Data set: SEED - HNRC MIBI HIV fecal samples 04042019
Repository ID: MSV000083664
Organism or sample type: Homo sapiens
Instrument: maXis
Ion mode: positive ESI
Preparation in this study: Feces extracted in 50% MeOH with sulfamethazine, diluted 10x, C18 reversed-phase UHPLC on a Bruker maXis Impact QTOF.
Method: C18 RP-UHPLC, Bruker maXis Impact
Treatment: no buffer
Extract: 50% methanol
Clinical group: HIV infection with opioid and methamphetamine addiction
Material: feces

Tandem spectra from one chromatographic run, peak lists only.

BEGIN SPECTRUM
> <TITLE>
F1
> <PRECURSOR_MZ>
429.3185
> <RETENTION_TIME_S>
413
#m/z (Th)	abundance
115.0339	109
125.0981	91
133.0968	61
147.1168	144
159.1126	121
173.1319	110
253.1943	208
254.2050	53
255.2085	228
271.2036	281
273.2202	181
274.2206	63
289.2091	59
335.1874	115
429.3185	999
END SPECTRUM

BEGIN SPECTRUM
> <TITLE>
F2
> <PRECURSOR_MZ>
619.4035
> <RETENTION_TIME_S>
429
#m/z (Th)	abundance
248.9798	22
269.9350	28
274.9301	23
287.9485	34
289.9413	25
331.9535	71
333.9514	31
351.9583	52
353.9541	23
393.9701	99
413.9771	107
415.9715	88
455.9856	103
457.9780	33
475.9956	113
477.9887	203
478.9952	23
540.0056	592
541.0092	45
558.0162	219
561.4023	38
619.4044	999
END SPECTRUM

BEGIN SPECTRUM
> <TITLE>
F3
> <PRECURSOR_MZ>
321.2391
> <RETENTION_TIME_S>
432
#m/z (Th)	abundance
321.2381	999
END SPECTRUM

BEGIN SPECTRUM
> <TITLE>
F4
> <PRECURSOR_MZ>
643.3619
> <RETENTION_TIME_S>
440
#m/z (Th)	abundance
253.0802	100
333.2403	115
334.2399	32
413.2662	999
414.2697	265
415.2730	37
431.2783	73
643.3625	597
END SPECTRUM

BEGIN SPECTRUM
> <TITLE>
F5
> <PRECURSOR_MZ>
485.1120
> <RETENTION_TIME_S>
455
#m/z (Th)	abundance
263.0454	57
319.1049	85
375.1695	132
376.1738	36
464.3875	516
465.3903	175
466.3959	56
482.3990	999
483.4008	391
485.1095	150
END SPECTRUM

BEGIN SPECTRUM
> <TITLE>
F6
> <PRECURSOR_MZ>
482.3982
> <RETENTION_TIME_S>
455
#m/z (Th)	abundance
223.0612	33
299.0697	24
319.1053	22
375.1757	30
464.3885	463
465.3905	161
466.4027	40
482.3993	999
END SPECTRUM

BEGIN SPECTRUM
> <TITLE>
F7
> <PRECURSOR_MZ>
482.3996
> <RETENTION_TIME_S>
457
#m/z (Th)	abundance
128.9489	26
225.0511	21
263.0464	26
319.1083	35
375.1662	57
464.3887	519
465.3906	177
466.3936	61
482.3994	999
END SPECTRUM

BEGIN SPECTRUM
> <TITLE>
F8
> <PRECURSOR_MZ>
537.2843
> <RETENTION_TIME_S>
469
#m/z (Th)	abundance
282.2801	12
421.2263	13
422.2359	15
423.2483	20
437.2721	63
438.2740	30
441.2154	14
449.2355	28
450.2775	14
465.3040	11
479.2426	14
494.2278	15
497.2769	111
498.2849	37
499.2821	11
508.2509	22
509.2914	331
510.2945	129
521.2780	11
522.2590	60
523.2781	21
537.2855	999
END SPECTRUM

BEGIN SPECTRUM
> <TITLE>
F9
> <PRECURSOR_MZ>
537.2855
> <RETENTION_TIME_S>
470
#m/z (Th)	abundance
422.2538	30
436.2533	21
437.2722	128
438.2714	39
439.2729	23
441.2175	85
494.2621	21
497.2784	340
498.2817	58
508.2492	43
509.2915	300
510.2920	102
511.2931	30
522.2713	56
537.2845	999
END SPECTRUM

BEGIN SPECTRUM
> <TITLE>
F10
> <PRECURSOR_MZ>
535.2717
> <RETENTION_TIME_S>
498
#m/z (Th)	abundance
120.9651	50
164.0062	48
223.0626	15
266.9956	23
281.0533	15
282.2754	12
285.0135	14
355.0715	16
433.2013	22
433.2395	13
434.2480	18
435.2503	69
447.2166	62
448.2273	31
449.2308	12
463.2843	27
506.2323	37
507.2793	98
508.2722	56
509.2924	30
520.2510	11
535.2695	999
END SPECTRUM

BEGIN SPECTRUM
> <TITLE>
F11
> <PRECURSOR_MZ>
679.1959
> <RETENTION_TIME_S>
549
#m/z (Th)	abundance
142.9370	999
144.9334	52
164.9182	96
184.8876	63
222.8732	39
264.8441	102
284.8103	42
369.3540	75
421.2679	40
511.2875	78
536.5422	113
537.5461	46
END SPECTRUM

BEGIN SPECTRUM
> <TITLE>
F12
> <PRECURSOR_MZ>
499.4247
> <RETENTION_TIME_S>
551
#m/z (Th)	abundance
184.8861	70
481.4176	146
482.4127	44
499.4264	999
END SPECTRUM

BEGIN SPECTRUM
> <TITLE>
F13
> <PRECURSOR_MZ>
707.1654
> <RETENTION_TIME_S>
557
#m/z (Th)	abundance
149.0423	14
184.8884	22
223.0661	18
224.0636	19
268.9959	14
281.0470	14
284.8130	16
299.0602	19
355.0649	23
356.0683	50
357.0675	39
358.0724	21
401.2967	12
425.3008	12
427.3133	57
429.0920	13
705.5063	15
707.1686	999
END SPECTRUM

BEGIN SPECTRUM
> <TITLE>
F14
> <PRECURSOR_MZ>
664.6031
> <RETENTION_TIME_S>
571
#m/z (Th)	abundance
213.0672	35
229.1957	33
382.3424	43
414.2994	35
429.0878	32
499.2740	48
552.3362	32
662.5941	81
664.6031	999
END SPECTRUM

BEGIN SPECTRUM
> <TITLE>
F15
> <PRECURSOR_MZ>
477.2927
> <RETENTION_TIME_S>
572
#m/z (Th)	abundance
80.9481	44
147.1151	139
177.0087	60
184.8870	110
251.0498	59
253.0395	999
254.0454	183
271.0519	41
309.1036	416
363.1691	42
365.1656	298
461.2626	82
END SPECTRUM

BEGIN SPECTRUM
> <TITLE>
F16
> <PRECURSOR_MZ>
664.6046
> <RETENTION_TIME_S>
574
#m/z (Th)	abundance
184.8866	32
284.8130	39
382.3459	44
495.2618	21
497.2766	24
661.4964	22
662.5792	39
664.6031	999
END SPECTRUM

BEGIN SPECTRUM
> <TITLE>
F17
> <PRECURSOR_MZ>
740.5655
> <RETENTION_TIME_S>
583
#m/z (Th)	abundance
73.0475	43
147.0653	78
148.0650	26
149.0434	47
167.0516	30
207.0306	41
225.0447	39
239.0924	33
281.0493	152
282.0496	42
283.0487	46
299.0596	181
300.0628	37
341.0183	81
355.0671	80
359.0283	94
415.0344	50
429.0878	38
625.4221	32
737.5171	28
738.5606	173
740.5659	999
END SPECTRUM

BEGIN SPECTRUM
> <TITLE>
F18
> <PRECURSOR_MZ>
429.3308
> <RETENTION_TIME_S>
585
#m/z (Th)	abundance
135.0785	34
137.0932	22
149.0946	71
159.1158	21
163.1097	84
164.1170	31
165.0888	435
166.0948	58
175.1084	25
177.0882	95
177.1247	20
187.1090	34
191.1034	58
201.1256	19
204.1125	31
205.1192	82
219.1339	69
261.1799	19
275.1949	17
289.2139	20
427.3015	34
429.3305	999
END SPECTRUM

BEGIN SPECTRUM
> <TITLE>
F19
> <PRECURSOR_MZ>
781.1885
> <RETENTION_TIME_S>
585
#m/z (Th)	abundance
223.0619	49
285.0102	22
300.0782	23
341.0170	23
355.0684	64
356.0661	69
357.0660	91
358.0638	26
371.0950	27
373.0952	57
427.3159	38
429.3270	50
430.3377	24
431.0857	36
781.1893	999
END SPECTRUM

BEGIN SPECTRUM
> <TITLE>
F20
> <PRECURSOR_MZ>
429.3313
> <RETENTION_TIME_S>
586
#m/z (Th)	abundance
81.0681	23
149.0948	36
163.1100	15
165.0900	120
429.3302	999
END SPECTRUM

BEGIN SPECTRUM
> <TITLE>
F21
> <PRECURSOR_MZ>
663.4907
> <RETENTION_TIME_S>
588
#m/z (Th)	abundance
80.9464	40
128.0284	21
244.8430	19
284.8143	32
334.2325	33
382.3540	20
403.2662	26
421.2658	124
422.2664	26
427.3153	34
429.3300	50
430.3318	26
435.2876	23
576.4588	116
577.4625	34
601.4817	27
645.4865	27
661.5505	19
663.4934	999
END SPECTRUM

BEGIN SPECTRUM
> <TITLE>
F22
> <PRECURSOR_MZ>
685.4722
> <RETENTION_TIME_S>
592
#m/z (Th)	abundance
216.9263	68
284.8155	56
287.1920	126
342.7676	77
413.2375	335
443.2476	99
655.4621	603
656.4677	320
657.4592	52
685.4755	999
END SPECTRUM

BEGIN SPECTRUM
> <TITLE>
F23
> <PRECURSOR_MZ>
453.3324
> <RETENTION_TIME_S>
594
#m/z (Th)	abundance
90.9757	58
184.8886	124
187.0350	999
188.0374	202
189.0453	44
226.2229	42
453.3331	119
END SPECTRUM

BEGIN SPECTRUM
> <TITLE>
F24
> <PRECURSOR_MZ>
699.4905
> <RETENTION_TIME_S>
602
#m/z (Th)	abundance
215.1758	58
252.1564	30
286.2107	36
287.1931	83
321.2550	86
339.2699	119
369.2476	35
395.2660	32
414.3002	350
415.3029	110
427.2530	199
428.2637	50
443.3481	79
457.2618	92
554.4548	59
637.4927	42
669.4809	483
670.4841	217
671.4912	60
697.4693	75
697.8027	58
699.4897	999
END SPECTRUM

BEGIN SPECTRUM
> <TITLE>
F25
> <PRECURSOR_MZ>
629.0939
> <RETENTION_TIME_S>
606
#m/z (Th)	abundance
334.2433	83
349.2357	69
564.4949	296
565.5018	144
625.4276	55
625.4805	64
626.3940	158
626.4833	290
627.4374	119
627.4955	305
629.0933	999
END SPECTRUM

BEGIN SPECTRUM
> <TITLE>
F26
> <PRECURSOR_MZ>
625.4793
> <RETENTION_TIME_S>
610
#m/z (Th)	abundance
393.9716	43
413.9778	35
475.9930	48
477.9873	67
540.0044	155
541.0111	40
558.0143	55
622.0287	999
623.0303	309
625.4816	59
END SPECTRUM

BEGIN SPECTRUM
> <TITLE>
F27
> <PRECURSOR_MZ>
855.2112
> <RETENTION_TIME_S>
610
#m/z (Th)	abundance
167.0521	31
223.0587	49
281.0487	48
299.0604	97
355.0694	157
356.0714	71
357.0656	146
359.0261	77
373.0930	33
374.0943	30
429.0878	38
430.0924	31
447.1010	32
448.1143	36
852.1006	33
852.5778	62
853.5867	36
855.2074	999
END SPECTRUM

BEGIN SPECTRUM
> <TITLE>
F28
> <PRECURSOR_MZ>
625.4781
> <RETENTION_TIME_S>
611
#m/z (Th)	abundance
261.1440	31
393.9695	47
455.9890	38
475.9935	33
477.9922	59
540.0054	129
541.0098	42
558.0177	53
622.0294	999
623.0333	282
625.4792	86
END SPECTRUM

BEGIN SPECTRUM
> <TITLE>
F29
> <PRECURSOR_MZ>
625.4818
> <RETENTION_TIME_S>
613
#m/z (Th)	abundance
261.1441	74
332.2300	31
393.9691	34
455.9901	43
475.9926	34
477.9916	53
540.0045	175
541.0066	34
558.0148	48
622.0302	999
623.0319	330
625.4783	308
END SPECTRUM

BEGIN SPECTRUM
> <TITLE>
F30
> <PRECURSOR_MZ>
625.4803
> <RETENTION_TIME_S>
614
#m/z (Th)	abundance
393.9716	31
477.9894	57
540.0062	151
558.0158	39
622.0289	999
623.0319	309
625.4809	237
END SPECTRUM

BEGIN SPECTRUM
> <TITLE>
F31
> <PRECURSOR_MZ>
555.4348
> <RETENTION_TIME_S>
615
#m/z (Th)	abundance
264.2670	46
282.2780	27
285.0099	28
285.8110	33
355.0647	34
552.6361	50
555.4354	999
END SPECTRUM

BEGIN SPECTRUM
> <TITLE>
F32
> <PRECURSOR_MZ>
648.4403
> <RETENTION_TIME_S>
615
#m/z (Th)	abundance
216.9224	43
311.1528	34
324.2049	40
349.2358	49
493.3607	54
577.4163	51
578.4206	59
592.5322	174
604.4505	32
615.4330	31
617.4489	116
645.4376	50
645.5115	348
646.5132	239
648.4416	999
END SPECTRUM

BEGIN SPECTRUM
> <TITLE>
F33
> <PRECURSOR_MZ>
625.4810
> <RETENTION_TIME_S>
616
#m/z (Th)	abundance
261.1442	161
262.1460	31
331.9521	35
332.2316	39
393.9696	42
413.9745	30
475.9931	33
477.9869	75
540.0067	147
558.0110	50
622.0286	999
623.0330	295
623.4691	36
625.4800	671
END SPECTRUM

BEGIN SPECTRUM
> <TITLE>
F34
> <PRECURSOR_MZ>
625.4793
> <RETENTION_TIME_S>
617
#m/z (Th)	abundance
261.1443	80
332.2307	32
393.9724	33
413.9778	44
455.9877	34
457.3628	54
475.9945	51
477.9864	61
540.0071	156
558.0139	52
622.0291	999
623.0324	309
625.4797	425
END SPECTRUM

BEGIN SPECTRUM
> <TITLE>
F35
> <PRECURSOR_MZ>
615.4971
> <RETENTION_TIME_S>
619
#m/z (Th)	abundance
103.9853	31
213.0884	37
267.1297	302
268.1356	50
301.2117	133
302.2165	31
319.2217	264
320.2231	58
321.2371	48
324.2027	678
325.2105	77
326.2104	29
332.2241	40
333.2336	71
356.1939	42
612.4634	62
613.4727	128
615.4965	999
END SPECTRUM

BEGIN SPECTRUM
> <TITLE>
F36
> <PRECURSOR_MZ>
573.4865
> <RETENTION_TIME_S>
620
#m/z (Th)	abundance
95.0848	98
109.0995	83
123.1180	93
254.2812	90
266.2804	293
267.2856	110
268.2628	149
280.2991	77
284.2943	939
285.2936	239
298.3124	196
302.3029	90
326.3017	102
534.5235	390
535.5278	265
552.5369	999
553.5377	529
554.5399	80
570.5432	138
571.4778	67
571.5464	87
573.4869	286
END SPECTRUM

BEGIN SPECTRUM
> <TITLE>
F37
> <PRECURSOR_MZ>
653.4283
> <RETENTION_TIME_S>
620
#m/z (Th)	abundance
80.9460	130
267.1318	112
324.2037	585
325.2076	143
356.1931	43
457.3615	86
592.5278	823
593.5293	476
594.5356	106
595.4674	77
615.4370	148
616.4459	52
617.4515	999
618.4545	474
619.4617	87
651.4943	63
END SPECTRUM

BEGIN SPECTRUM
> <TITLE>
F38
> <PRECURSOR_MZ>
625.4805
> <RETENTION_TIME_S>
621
#m/z (Th)	abundance
261.1442	45
393.9719	32
413.9744	30
455.9890	36
475.9933	37
477.9886	64
540.0062	184
558.0165	42
622.0295	999
623.0311	259
625.4804	275
END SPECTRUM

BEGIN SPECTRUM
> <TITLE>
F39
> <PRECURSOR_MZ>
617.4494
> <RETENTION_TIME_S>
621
#m/z (Th)	abundance
103.9841	71
125.9900	74
174.0599	111
267.1314	357
319.2242	150
324.2019	999
325.2077	255
393.9703	142
395.9689	107
413.9868	141
415.9722	170
455.9915	132
457.9861	90
475.9921	184
477.9894	262
540.0060	746
558.0226	289
614.4816	88
615.4352	274
615.4938	417
615.5748	117
617.4512	836
END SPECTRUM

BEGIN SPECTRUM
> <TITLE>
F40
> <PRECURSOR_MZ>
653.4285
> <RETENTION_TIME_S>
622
#m/z (Th)	abundance
80.9469	56
267.1284	45
324.2011	224
325.2068	83
592.5258	999
593.5310	341
594.5330	82
595.4713	35
615.4344	105
616.4429	52
617.4479	472
618.4540	175
619.4534	47
END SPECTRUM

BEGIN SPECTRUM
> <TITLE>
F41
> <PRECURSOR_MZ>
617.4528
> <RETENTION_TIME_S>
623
#m/z (Th)	abundance
267.1306	435
268.1350	107
269.9330	80
287.9479	110
290.9221	84
324.2035	872
325.2064	372
331.9492	141
333.9521	89
351.9578	76
352.2502	72
393.9713	198
413.9781	69
455.9865	159
477.9918	178
540.0051	793
558.0186	288
614.4747	113
615.4333	293
615.4955	283
615.5846	102
617.4497	999
END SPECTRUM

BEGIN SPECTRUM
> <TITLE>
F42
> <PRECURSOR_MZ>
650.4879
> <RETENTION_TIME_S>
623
#m/z (Th)	abundance
80.9466	133
216.9220	59
267.1311	130
324.2022	792
325.2105	100
592.4755	59
592.5320	529
593.5285	190
594.5338	81
595.4772	67
596.4670	72
608.3626	67
608.4191	531
609.4221	331
615.4296	190
616.4377	85
617.4531	999
618.4533	350
619.4450	75
647.5182	191
648.0991	147
648.7778	91
END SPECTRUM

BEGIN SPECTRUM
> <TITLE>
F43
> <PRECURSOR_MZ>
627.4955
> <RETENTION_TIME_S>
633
#m/z (Th)	abundance
73.8946	64
333.2334	43
560.4985	73
624.0376	233
625.2972	42
625.3946	488
625.4844	475
627.4947	999
END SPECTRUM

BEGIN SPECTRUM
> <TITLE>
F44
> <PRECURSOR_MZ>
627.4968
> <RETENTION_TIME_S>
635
#m/z (Th)	abundance
332.2339	52
333.2366	40
355.0726	40
560.4965	159
561.4953	60
624.0353	130
625.3939	494
625.4823	392
627.4962	999
END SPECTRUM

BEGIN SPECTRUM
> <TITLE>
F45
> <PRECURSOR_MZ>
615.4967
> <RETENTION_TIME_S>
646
#m/z (Th)	abundance
216.9195	44
226.9489	36
319.2219	432
320.2266	97
321.2260	17
331.2184	25
357.2803	27
613.3361	24
613.4859	50
613.5624	27
615.4965	999
END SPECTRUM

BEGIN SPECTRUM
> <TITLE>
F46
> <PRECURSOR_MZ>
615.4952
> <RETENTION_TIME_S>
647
#m/z (Th)	abundance
128.9509	16
226.9531	21
319.2231	517
320.2267	94
331.2229	79
555.4276	33
559.1413	16
613.3380	20
613.4824	48
615.4943	999
END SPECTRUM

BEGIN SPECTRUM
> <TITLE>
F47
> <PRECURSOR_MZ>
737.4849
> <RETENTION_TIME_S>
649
#m/z (Th)	abundance
80.9453	96
82.9437	37
226.9517	31
419.2511	101
617.4462	34
667.5487	35
668.5375	34
675.4952	50
679.5277	295
680.5278	103
701.5087	999
702.5135	545
703.5166	177
734.4646	33
735.4946	73
735.8434	66
737.4897	47
END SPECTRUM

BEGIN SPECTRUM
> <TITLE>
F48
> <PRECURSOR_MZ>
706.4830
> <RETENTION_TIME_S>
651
#m/z (Th)	abundance
675.4965	16
703.5135	61
704.5267	24
706.4814	999
END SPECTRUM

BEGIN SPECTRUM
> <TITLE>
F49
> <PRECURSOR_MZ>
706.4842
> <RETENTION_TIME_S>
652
#m/z (Th)	abundance
158.9614	16
200.9489	19
299.1933	21
356.0636	14
495.2654	17
541.4189	14
551.3250	18
607.3900	17
663.4583	26
706.4852	999
END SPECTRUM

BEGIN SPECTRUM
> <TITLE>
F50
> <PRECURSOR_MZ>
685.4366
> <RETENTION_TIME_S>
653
#m/z (Th)	abundance
685.4370	999
END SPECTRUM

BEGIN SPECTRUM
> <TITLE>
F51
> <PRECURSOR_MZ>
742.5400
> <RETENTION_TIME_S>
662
#m/z (Th)	abundance
216.9209	43
226.9522	57
460.2798	199
461.2987	43
609.4877	44
701.5095	118
740.1757	110
740.5055	219
740.8410	161
742.5352	999
END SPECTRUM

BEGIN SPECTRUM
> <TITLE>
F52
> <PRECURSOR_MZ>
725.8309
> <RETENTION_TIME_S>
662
#m/z (Th)	abundance
158.9670	63
216.9204	36
226.9487	110
610.4952	60
685.4377	490
686.4313	227
687.4457	76
725.8307	999
END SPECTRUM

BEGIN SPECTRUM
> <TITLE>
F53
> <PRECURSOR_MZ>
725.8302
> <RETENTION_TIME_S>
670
#m/z (Th)	abundance
90.9772	21
216.9189	42
218.9214	20
226.9498	64
299.1952	18
403.2538	31
503.3145	18
685.4324	181
686.4389	74
725.8309	999
END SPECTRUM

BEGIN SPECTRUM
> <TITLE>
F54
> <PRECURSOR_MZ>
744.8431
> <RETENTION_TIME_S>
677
#m/z (Th)	abundance
216.9222	68
218.9155	119
226.9506	180
744.8405	999
END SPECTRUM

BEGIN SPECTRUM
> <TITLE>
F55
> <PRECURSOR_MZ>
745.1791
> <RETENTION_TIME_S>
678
#m/z (Th)	abundance
158.9623	51
216.9214	24
559.5038	23
745.1788	999
END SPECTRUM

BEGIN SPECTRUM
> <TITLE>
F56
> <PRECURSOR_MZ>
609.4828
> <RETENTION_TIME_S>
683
#m/z (Th)	abundance
327.2254	999
328.2290	237
609.4835	440
END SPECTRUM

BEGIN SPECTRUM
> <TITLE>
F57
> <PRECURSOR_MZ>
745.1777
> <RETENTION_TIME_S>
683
#m/z (Th)	abundance
200.9503	15
327.2246	150
328.2274	30
559.5208	19
587.5013	19
609.4827	270
610.4841	109
703.5123	25
743.5345	14
745.1779	999
END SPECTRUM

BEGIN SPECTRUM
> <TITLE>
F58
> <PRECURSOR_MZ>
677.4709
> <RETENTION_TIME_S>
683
#m/z (Th)	abundance
216.9233	32
327.2266	999
328.2293	154
609.4808	978
610.4840	547
611.4875	132
END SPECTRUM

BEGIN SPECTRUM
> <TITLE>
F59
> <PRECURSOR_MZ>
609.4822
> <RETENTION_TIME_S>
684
#m/z (Th)	abundance
327.2254	999
328.2295	194
609.4827	354
END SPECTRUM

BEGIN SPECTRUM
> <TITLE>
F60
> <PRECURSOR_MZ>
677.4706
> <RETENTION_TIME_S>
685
#m/z (Th)	abundance
327.2251	999
328.2278	261
609.4820	919
610.4849	405
611.4894	96
END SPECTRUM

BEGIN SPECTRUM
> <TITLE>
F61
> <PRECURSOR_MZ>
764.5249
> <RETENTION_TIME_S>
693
#m/z (Th)	abundance
132.9874	38
158.9619	78
216.9180	50
226.9504	126
268.9588	50
762.2493	60
764.5257	999
END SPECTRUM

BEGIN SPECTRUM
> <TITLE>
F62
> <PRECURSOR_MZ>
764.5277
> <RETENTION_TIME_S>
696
#m/z (Th)	abundance
226.9490	99
467.3015	24
764.5255	999
END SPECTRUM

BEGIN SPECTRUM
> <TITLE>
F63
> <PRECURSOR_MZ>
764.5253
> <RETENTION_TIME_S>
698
#m/z (Th)	abundance
90.9777	19
101.0651	21
158.9634	22
216.9228	31
226.9520	38
764.5258	999
END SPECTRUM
